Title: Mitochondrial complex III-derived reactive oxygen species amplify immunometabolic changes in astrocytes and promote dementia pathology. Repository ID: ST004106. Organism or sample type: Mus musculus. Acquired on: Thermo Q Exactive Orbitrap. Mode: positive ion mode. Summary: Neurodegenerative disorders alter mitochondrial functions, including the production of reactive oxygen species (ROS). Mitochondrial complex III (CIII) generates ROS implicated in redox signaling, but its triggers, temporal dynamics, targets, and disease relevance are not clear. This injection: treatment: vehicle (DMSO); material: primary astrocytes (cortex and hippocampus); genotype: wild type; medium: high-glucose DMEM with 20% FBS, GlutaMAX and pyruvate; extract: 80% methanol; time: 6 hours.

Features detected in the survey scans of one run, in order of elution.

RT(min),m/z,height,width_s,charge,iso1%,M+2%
10.42,78.784,1.7e5,20,-,-,-
10.42,169.044,1.7e5,6,-,-,-
10.42,417.554,1.5e5,6,-,-,-
10.42,549.063,1.5e5,6,-,-,-
10.42,316.029,1.1e5,6,-,-,-
10.42,311.547,9.3e4,7,-,-,-
10.42,142.049,6.3e4,9,-,-,-
10.44,555.055,5.1e5,19,-,-,-
10.44,718.057,4.6e5,16,-,-,-
10.44,872.074,3.8e5,8,-,-,-
10.44,147.061,3.3e5,6,-,-,-
10.44,339.047,2.8e5,19,-,-,-
10.44,874.072,2.6e5,21,1,77,-
10.44,341.044,1.7e5,7,-,-,-
10.44,523.033,1.5e5,7,-,-,-
10.44,611.052,1.5e5,5,-,-,-
10.44,712.565,1.5e5,5,-,-,-
10.44,108.011,1.3e5,9,-,-,-
10.44,516.066,1.2e5,5,-,-,-
10.44,312.546,8.9e4,8,-,-,-
10.44,71.037,5.6e4,13,-,-,-
10.46,605.060,5.1e5,20,1,45,82
10.46,556.052,3.4e5,8,-,-,-
10.46,130.059,3.0e5,16,-,-,-
10.46,785.077,2.9e5,9,-,-,-
10.46,773.074,2.3e5,7,-,-,-
10.46,714.562,2.1e5,14,-,-,-
10.46,418.552,1.6e5,15,-,-,-
10.46,713.564,1.4e5,11,-,-,-
10.46,376.050,7.6e4,6,-,-,-
10.46,498.056,6.9e4,8,-,-,-
10.48,130.041,5.0e5,11,-,-,-
10.48,147.124,4.1e5,11,-,-,-
10.48,147.093,3.3e5,12,-,-,-
10.48,787.072,3.2e5,12,-,-,-
10.48,127.021,3.0e5,13,-,-,-
10.48,147.046,2.8e5,12,-,-,-
10.48,388.033,2.4e5,11,-,-,-
10.48,783.079,2.3e5,12,-,-,-
10.48,523.048,1.9e5,8,-,-,-
10.48,648.050,1.7e5,6,-,-,-
10.48,608.058,1.6e5,12,-,-,-
10.48,781.082,1.5e5,7,-,-,-
10.48,127.019,1.4e5,9,-,-,-
10.48,789.071,1.3e5,6,-,-,-
10.48,105.090,6.8e4,13,-,-,-
10.50,398.019,4.1e5,11,1,36,21
10.50,76.076,4.1e5,14,-,-,-
10.50,656.067,3.5e5,18,-,-,-
10.50,184.030,3.4e5,34,-,-,-
10.50,398.032,3.0e5,6,-,-,-
10.50,505.046,2.4e5,11,-,-,-
10.50,304.099,2.3e5,9,-,-,-
10.50,172.073,2.2e5,9,-,-,-
10.50,85.052,2.2e5,7,-,-,-
10.50,398.527,2.2e5,4,-,-,-
10.50,224.994,1.8e5,11,-,-,-
10.50,79.672,1.7e5,24,-,-,-
10.50,268.017,1.1e5,16,-,-,-
10.50,88.063,9.2e4,14,-,-,-
10.50,79.671,8.5e4,18,-,-,-
10.50,102.078,8.3e4,14,-,-,-
10.50,226.991,7.9e4,9,-,-,-
10.50,310.549,7.5e4,15,-,-,-
10.50,253.032,7.0e4,9,-,-,-
10.52,152.983,4.1e5,27,-,-,-
10.52,154.980,3.7e5,24,-,-,-
10.52,344.041,3.5e5,20,-,-,-
10.52,125.071,3.3e5,46,-,-,-
10.52,654.071,8.5e4,20,-,-,-
10.52,114.558,7.7e4,14,-,-,-
10.54,185.032,3.5e5,9,-,-,-
10.54,333.085,2.7e5,18,-,-,-
10.54,75.031,2.1e5,6,-,-,-
10.54,876.069,2.0e5,16,-,-,-
10.54,552.558,1.8e5,6,-,-,-
10.54,420.001,1.5e5,15,-,-,-
10.54,74.023,9.7e4,8,-,-,-
10.54,870.076,8.5e4,16,-,-,-
10.54,139.086,8.5e4,19,-,-,-
10.54,449.047,7.9e4,14,-,-,-
10.54,110.060,7.0e4,9,-,-,-
10.56,550.061,4.9e5,20,-,-,-
10.56,233.113,3.6e5,27,-,-,-
10.56,873.073,3.0e5,20,-,-,-
10.56,86.060,3.0e5,34,-,-,-
10.56,130.060,2.9e5,6,-,-,-
10.56,232.042,2.6e5,11,-,-,-
10.56,87.044,2.4e5,12,-,-,-
10.56,447.050,2.4e5,15,-,-,-
10.56,229.066,2.0e5,11,-,-,-
10.56,84.042,9.3e4,13,-,-,-
10.56,666.053,5.0e4,14,-,-,-
10.56,332.094,4.9e4,7,-,-,-
10.58,181.037,4.4e5,20,-,-,-
10.58,147.028,2.8e5,14,-,-,-
10.58,94.045,2.2e5,15,-,-,-
10.58,294.987,2.0e5,11,-,-,-
10.58,303.030,1.3e5,8,-,-,-
10.58,258.117,1.2e5,18,-,-,-
